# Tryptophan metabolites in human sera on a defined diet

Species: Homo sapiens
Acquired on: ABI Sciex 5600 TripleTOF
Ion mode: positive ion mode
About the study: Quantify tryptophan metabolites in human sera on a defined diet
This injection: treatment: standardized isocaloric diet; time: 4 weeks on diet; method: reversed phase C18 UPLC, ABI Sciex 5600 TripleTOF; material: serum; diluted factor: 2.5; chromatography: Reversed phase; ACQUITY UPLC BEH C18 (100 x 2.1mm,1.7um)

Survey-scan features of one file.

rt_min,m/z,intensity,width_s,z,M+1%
3.22,180.083,2.1e2,18,-,-
3.22,140.084,1.9e2,9,-,-
3.22,121.077,1.4e2,25,-,-
3.22,70.070,1.3e2,14,-,-
3.22,77.044,6.4e1,23,-,-
3.26,173.098,2.6e2,7,-,-
3.26,109.075,2.4e2,12,-,-
3.26,197.150,2.2e2,14,-,-
3.26,167.088,2.1e2,34,-,-
3.26,156.091,2.0e2,25,-,-
3.26,126.973,1.9e2,18,-,-
3.26,121.039,1.9e2,12,-,-
3.26,111.054,1.5e2,9,-,-
3.26,127.088,1.4e2,11,-,-
3.26,81.076,1.3e2,23,-,-
3.26,209.112,7.9e1,16,-,-
3.26,140.975,7.4e1,18,-,-
3.26,158.170,7.4e1,18,-,-
3.30,236.970,3.0e2,18,-,-
3.30,177.967,2.9e2,25,-,-
3.30,141.106,1.8e2,23,-,-
3.30,212.997,1.2e2,30,-,-
3.30,327.119,8.7e1,64,-,-
3.30,111.127,6.4e1,16,-,-
3.34,172.011,9.7e1,18,-,-
3.34,143.094,9.2e1,14,-,-
3.34,154.983,8.6e1,21,-,-
3.34,180.124,7.6e1,18,-,-
3.38,210.947,9.3e2,21,-,-
3.38,139.089,4.2e2,11,-,-
3.38,157.101,2.9e2,9,-,-
3.38,141.083,2.5e2,16,-,-
3.38,290.915,2.2e2,11,-,-
3.38,64.002,2.2e2,16,-,-
3.38,161.986,1.6e2,18,-,-
3.38,97.073,1.5e2,16,-,-
3.38,93.077,1.3e2,14,-,-
3.38,111.090,1.1e2,21,-,-
3.38,387.876,7.9e1,18,-,-
3.38,167.126,7.5e1,41,-,-
